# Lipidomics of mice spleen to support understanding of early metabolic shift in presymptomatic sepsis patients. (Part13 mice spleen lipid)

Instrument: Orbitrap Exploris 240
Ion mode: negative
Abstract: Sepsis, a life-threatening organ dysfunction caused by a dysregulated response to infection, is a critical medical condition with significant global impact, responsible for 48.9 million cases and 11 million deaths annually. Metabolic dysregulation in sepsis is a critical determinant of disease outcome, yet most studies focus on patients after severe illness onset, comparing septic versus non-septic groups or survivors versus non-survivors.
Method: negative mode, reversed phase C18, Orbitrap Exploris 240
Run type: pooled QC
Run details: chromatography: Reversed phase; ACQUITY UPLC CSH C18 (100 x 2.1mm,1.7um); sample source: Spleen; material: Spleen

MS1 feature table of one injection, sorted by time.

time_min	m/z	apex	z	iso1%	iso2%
13.43	221.889	1.2e5	-	-	-
13.43	444.106	1.1e5	-	-	-
13.44	1019.222	5.3e5	-	-	-
13.44	1021.220	4.4e5	1	67	39
13.44	818.627	3.0e5	1	59	-
13.44	261.892	2.2e5	-	-	-
13.44	744.139	1.2e5	-	-	-
13.44	745.137	1.2e5	-	-	-
13.44	608.192	1.1e5	-	-	-
13.44	1215.152	9.3e4	-	-	-
13.45	1178.778	3.3e5	1	67	-
13.45	995.259	2.8e5	1	94	83
13.45	310.931	2.7e5	-	-	-
13.45	910.654	2.6e5	1	61	-
13.45	219.892	1.3e5	-	-	-
13.45	508.876	1.2e5	-	-	-
13.47	205.840	2.1e5	-	-	-
13.47	1152.761	1.9e5	-	-	-
13.47	576.863	9.9e4	-	-	-
13.48	242.943	4.7e5	-	-	-
13.48	624.557	1.9e5	1	48	-
13.48	238.932	1.0e5	-	-	-
13.48	368.889	1.0e5	-	-	-
13.49	1092.058	6.7e5	1	85	64
13.49	1110.117	5.7e5	1	95	83
13.49	1153.187	5.4e5	1	77	-
13.49	1024.175	5.4e5	-	-	-
13.49	1091.061	4.7e5	-	-	-
13.49	880.141	4.2e5	-	-	-
13.49	1090.058	4.1e5	-	-	-
13.49	1152.189	3.6e5	-	-	-
13.49	1037.196	3.4e5	1	80	85
13.49	1151.190	3.0e5	-	-	-
13.49	1156.185	2.5e5	-	-	-
13.49	1057.090	2.2e5	1	51	-
13.49	1125.172	2.0e5	1	99	-
13.49	1114.121	1.9e5	1	35	-
13.49	1214.150	1.6e5	-	-	-
13.49	897.153	1.5e5	-	-	-
13.49	248.900	1.2e5	-	-	-
13.49	582.880	1.1e5	-	-	-
13.49	614.527	9.8e4	-	-	-
13.49	259.934	9.6e4	-	-	-
13.50	805.105	4.7e5	-	-	-
13.50	702.544	2.9e5	1	57	-
13.50	894.658	2.3e5	1	68	-
13.50	1055.091	1.5e5	1	89	-
13.50	316.948	1.4e5	-	-	-
13.50	205.988	1.4e5	-	-	-
13.50	439.888	1.1e5	-	-	-
13.50	209.834	9.1e4	-	-	-
13.51	848.577	2.8e5	1	44	-
13.51	514.893	1.6e5	-	-	-
13.51	362.941	9.7e4	-	-	-
13.53	868.643	3.4e5	1	58	-
13.53	378.918	3.0e5	-	-	-
13.53	207.837	2.4e5	-	-	-
13.53	606.195	9.5e4	-	-	-
13.53	218.817	8.8e4	-	-	-
13.54	743.139	5.6e5	-	-	-
13.54	593.122	5.0e5	1	55	37
13.54	1040.122	4.2e5	1	95	108
13.54	1032.091	2.7e5	-	-	-
13.54	964.210	2.6e5	-	-	-
13.54	833.188	2.6e5	1	73	43
13.54	1034.089	1.7e5	-	-	-
13.54	1051.152	1.6e5	-	-	-
13.54	1030.092	1.5e5	-	-	-
13.54	746.138	1.4e5	-	-	-
13.54	226.966	1.1e5	-	-	-
13.54	695.547	9.5e4	-	-	-
13.54	916.565	9.2e4	-	-	-
13.55	248.960	2.6e5	-	-	-
13.55	840.658	2.5e5	1	54	-
13.55	758.570	1.5e5	-	-	-
13.55	1050.150	1.4e5	-	-	-
13.55	844.644	1.3e5	-	-	-
13.55	576.864	1.0e5	-	-	-
13.56	796.546	2.4e5	1	60	-
13.56	814.640	1.9e5	-	-	-
13.56	294.953	1.1e5	-	-	-
13.56	926.507	9.1e4	-	-	-
13.57	1128.174	6.9e5	1	76	-
13.57	1215.156	1.0e5	-	-	-
13.58	872.682	5.2e5	-	-	-
13.58	1180.193	2.3e5	-	-	-
13.58	950.163	1.9e5	-	-	-
13.59	1061.637	4.5e5	1	44	-
13.59	846.563	3.9e5	1	56	-
13.59	917.634	3.3e5	-	-	-
13.59	1056.624	3.0e5	-	-	-
13.59	872.578	2.2e5	-	-	-
13.59	1071.167	2.1e5	1	101	70
13.59	797.650	1.8e5	-	-	-
13.60	874.664	5.5e5	1	54	-
13.60	909.637	4.0e5	-	-	-
13.60	1002.596	3.7e5	1	57	-
13.60	942.646	3.5e5	1	52	-
13.60	1102.185	2.8e5	-	-	-
13.60	1123.607	2.3e5	-	-	-
13.60	227.495	2.1e5	-	-	-
13.60	971.654	2.1e5	-	-	-
13.60	1000.609	1.3e5	-	-	-
13.61	1016.725	5.8e5	1	80	-
13.61	203.074	4.3e5	-	-	-
13.61	878.215	2.6e5	-	-	-
13.61	1009.624	2.0e5	-	-	-
13.61	973.647	1.7e5	-	-	-
13.61	1129.626	1.5e5	-	-	-
13.61	1070.585	1.4e5	1	102	-
13.62	1055.619	6.9e5	-	-	-
13.62	1085.127	6.6e5	1	107	105
13.62	915.632	5.5e5	1	58	-
13.62	1322.190	3.8e5	1	88	85
13.62	941.636	3.3e5	-	-	-
13.62	1286.278	3.0e5	1	56	-
13.62	201.071	2.6e5	-	-	-
13.62	227.492	2.5e5	-	-	-
13.62	299.044	2.4e5	-	-	-
13.62	1010.635	2.1e5	2	65	-
13.62	1219.179	1.9e5	-	-	-
13.62	1158.169	1.5e5	-	-	-
13.63	906.229	5.0e5	-	-	-
13.63	849.646	4.3e5	1	59	-
13.63	834.621	4.0e5	-	-	-
13.63	983.617	2.7e5	1	66	-
13.64	860.637	5.2e5	1	70	-
13.64	1252.147	5.0e5	1	125	-
13.64	593.122	4.8e5	1	55	36
13.64	907.226	4.8e5	1	56	-
13.64	967.634	3.4e5	1	60	-
13.64	821.630	2.6e5	-	-	-
13.64	1313.159	1.6e5	1	124	98
13.64	1035.622	1.5e5	-	-	-
13.66	730.575	4.3e5	1	46	-
13.66	941.204	3.8e5	-	-	-
13.66	861.183	3.6e5	1	72	91
13.66	1021.220	3.5e5	-	-	-
13.66	943.203	3.4e5	1	64	-
13.66	1098.201	3.3e5	1	106	106
13.66	1097.202	2.9e5	-	-	-
13.66	970.224	1.6e5	-	-	-
13.66	1157.177	1.5e5	-	-	-
13.66	1270.211	1.5e5	-	-	-
13.66	1009.130	1.4e5	-	-	-
13.66	1103.180	1.3e5	-	-	-
13.66	205.988	1.2e5	-	-	-
13.67	657.512	4.0e5	1	41	-
13.67	729.473	3.7e5	1	45	-
13.67	1029.604	1.7e5	-	-	-
13.67	607.328	1.7e5	-	-	-
13.67	937.109	9.2e4	-	-	-
13.68	1161.228	5.2e5	1	87	-
13.68	738.369	4.1e5	1	39	66
13.68	728.340	3.4e5	1	45	102
13.68	491.359	3.0e5	1	41	-
13.68	725.499	1.8e5	-	-	-
13.69	1159.238	3.8e5	1	114	-
13.69	256.955	2.0e5	-	-	-
13.69	1227.221	1.9e5	1	102	-
13.69	1290.175	1.8e5	-	-	-
13.69	239.949	1.3e5	-	-	-
13.69	1234.200	1.3e5	-	-	-
13.69	1181.205	1.1e5	-	-	-
13.69	229.874	1.0e5	-	-	-
13.70	1277.097	2.6e5	1	120	-
13.70	886.653	2.4e5	1	56	19
13.70	221.842	2.0e5	-	-	-
13.70	844.605	1.4e5	1	39	-
13.70	848.576	1.3e5	1	48	-
13.70	494.106	1.1e5	-	-	-
13.71	219.845	3.1e5	-	-	-
13.71	754.575	2.3e5	-	-	-
13.71	754.356	2.2e5	1	43	108
13.71	683.528	2.2e5	1	43	-
13.71	883.689	1.3e5	1	51	-
13.71	751.514	1.2e5	-	-	-
13.71	764.384	1.2e5	-	-	-
13.72	806.605	1.3e5	1	60	-
13.73	936.669	2.5e5	1	58	-
13.73	769.622	1.9e5	1	62	-
13.73	733.543	1.7e5	1	52	-
13.74	1076.116	3.5e5	1	58	62
13.74	1065.222	3.5e5	1	74	68
13.74	1074.116	2.8e5	1	80	-
13.74	1084.148	2.4e5	-	-	-
13.74	804.372	1.9e5	1	37	77
13.74	618.221	1.0e5	-	-	-
13.75	910.652	1.6e5	1	48	-
13.77	1040.122	2.8e5	1	83	99
13.77	977.230	1.8e5	1	82	85
13.77	439.888	9.6e4	-	-	-
13.78	1217.134	5.9e5	1	109	-
13.78	1233.201	2.7e5	-	-	-
13.78	1050.151	2.2e5	1	79	62
13.78	964.211	2.2e5	-	-	-
13.78	1180.207	2.0e5	-	-	-
13.78	1030.159	1.8e5	-	-	-
13.78	521.083	1.5e5	-	-	-
13.78	715.572	1.4e5	1	49	-
